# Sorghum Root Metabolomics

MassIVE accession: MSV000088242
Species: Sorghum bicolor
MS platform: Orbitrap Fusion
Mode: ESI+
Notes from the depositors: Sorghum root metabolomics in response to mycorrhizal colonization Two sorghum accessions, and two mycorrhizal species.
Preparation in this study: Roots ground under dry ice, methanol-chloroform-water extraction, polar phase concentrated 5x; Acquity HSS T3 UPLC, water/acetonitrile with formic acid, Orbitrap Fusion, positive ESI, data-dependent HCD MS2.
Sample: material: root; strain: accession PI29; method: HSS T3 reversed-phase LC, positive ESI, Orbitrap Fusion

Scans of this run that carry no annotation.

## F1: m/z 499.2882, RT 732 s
[193.8695:5]
[337.2355:7]
[499.2876:100]

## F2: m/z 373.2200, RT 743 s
[87.9312:4]
[233.7535:4]
[313.1988:18]
[373.2199:100]

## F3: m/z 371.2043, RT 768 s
[88.9489:5]
[270.0989:7]
[291.7032:6]
[354.1573:41]
[371.2039:100]

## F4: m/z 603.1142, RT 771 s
[81.0096:3]
[153.0181:100]
[186.9721:3]
[273.0397:4]
[301.0356:12]
[302.0415:7]
[564.1805:3]

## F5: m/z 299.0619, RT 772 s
[182.0026:5]
[256.0728:16]
[284.0674:100]
[299.0604:13]

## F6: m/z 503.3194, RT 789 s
[140.7782:6]
[173.5006:11]
[173.5185:13]
[175.4018:6]
[186.5321:5]
[385.3546:6]
[399.5371:6]
[441.6209:5]
[503.3188:100]

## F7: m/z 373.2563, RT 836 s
[97.9163:4]
[196.1219:4]
[268.2632:5]
[269.2674:10]
[270.2692:15]
[373.2558:100]

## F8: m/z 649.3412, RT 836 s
[148.5163:8]
[173.5097:11]
[266.1429:3]
[487.2879:40]
[649.3405:100]

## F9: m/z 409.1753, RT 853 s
[143.8296:5]
[152.0866:5]
[336.3501:5]
[409.1750:100]

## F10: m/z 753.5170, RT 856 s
[303.1889:4]
[376.2589:42]
[377.2623:94]
[378.2649:100]
[379.2677:40]

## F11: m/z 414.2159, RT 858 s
[107.9988:4]
[135.1336:3]
[414.2172:100]

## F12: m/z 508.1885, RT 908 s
[167.0549:5]
[184.0730:100]
[223.0633:21]
[225.0428:15]
[299.0614:43]
[355.0715:9]
[359.0321:6]

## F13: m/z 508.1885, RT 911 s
[184.0731:100]
[223.0627:7]
[225.0424:5]
[285.0099:4]
[299.0618:18]
[355.0685:3]

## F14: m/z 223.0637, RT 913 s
[109.5676:14]
[123.8152:11]
[134.8743:12]
[152.2613:12]
[173.5033:100]
[209.0103:18]

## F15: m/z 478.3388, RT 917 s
[87.0912:100]
[151.9011:5]
[224.0072:5]
[308.1968:30]
[374.2427:12]

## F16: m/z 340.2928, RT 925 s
[81.0695:51]
[83.0853:100]
[88.0751:81]
[102.0909:63]
[121.1006:68]
[222.1042:47]
[250.8912:59]

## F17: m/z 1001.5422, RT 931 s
[95.8726:4]
[98.0974:4]
[121.8814:4]
[135.0799:100]
[173.0954:24]
[191.1064:6]
[237.1483:44]
[283.1911:4]
[325.1792:27]
[360.6701:5]
[373.0676:5]

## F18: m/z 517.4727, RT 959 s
[123.1163:58]
[187.9232:5]
[192.0468:5]
[192.1997:5]
[378.3363:22]
[387.9484:5]
[444.3837:100]
[501.2628:5]
[517.4734:44]

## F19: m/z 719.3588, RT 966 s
[153.8674:5]
[162.1409:6]
[228.1116:6]
[266.9453:5]
[282.9877:5]
[337.0232:41]
[393.0863:40]
[469.1184:16]
[525.1809:72]
[566.4086:7]
[581.2426:100]
[637.3002:8]

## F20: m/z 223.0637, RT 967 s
[92.4980:16]
[124.3452:20]
[138.1024:17]
[173.5025:100]
[173.5208:32]
[173.7714:18]
[209.0105:34]

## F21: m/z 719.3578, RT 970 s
[83.0540:5]
[83.0597:8]
[239.0468:7]
[337.0245:35]
[393.0865:35]
[469.1193:22]
[525.1804:75]
[581.2433:100]
[637.3061:9]
[663.3530:7]
[690.5593:7]

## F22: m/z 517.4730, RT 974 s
[81.0694:4]
[123.1163:74]
[168.1013:3]
[378.3366:13]
[444.3837:100]
[517.4732:49]

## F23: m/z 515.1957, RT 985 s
[126.8805:3]
[199.0554:3]
[442.3679:4]
[515.1953:100]

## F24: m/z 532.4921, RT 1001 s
[88.1028:4]
[123.1163:45]
[394.3664:31]
[460.4137:100]

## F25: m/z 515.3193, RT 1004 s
[91.9570:2]
[224.8534:2]
[363.7747:2]
[509.2284:2]
[515.3185:100]

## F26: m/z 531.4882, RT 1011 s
[123.1163:27]
[392.3514:25]
[430.4044:4]
[458.3992:100]
[531.4888:25]

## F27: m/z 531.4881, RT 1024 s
[81.9154:4]
[123.1164:36]
[181.1845:4]
[259.7480:4]
[392.3524:28]
[458.3993:100]
[531.4889:28]

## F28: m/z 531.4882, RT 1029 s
[82.0489:5]
[123.1161:39]
[392.3515:28]
[458.3995:100]
[531.4871:20]

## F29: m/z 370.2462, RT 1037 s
[104.9353:5]
[124.0864:100]
[218.8264:4]
[236.9481:5]

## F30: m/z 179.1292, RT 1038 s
[98.9610:6]
[115.9635:11]
[116.9714:100]
[143.9679:4]

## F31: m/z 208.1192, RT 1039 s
[84.9452:6]
[84.9595:3]
[93.9454:7]
[97.9532:3]
[98.9610:7]
[102.9557:8]
[103.9534:3]
[115.9636:100]
[116.9613:43]
[116.9711:61]
[117.9748:22]
[133.9742:19]
[134.9721:40]
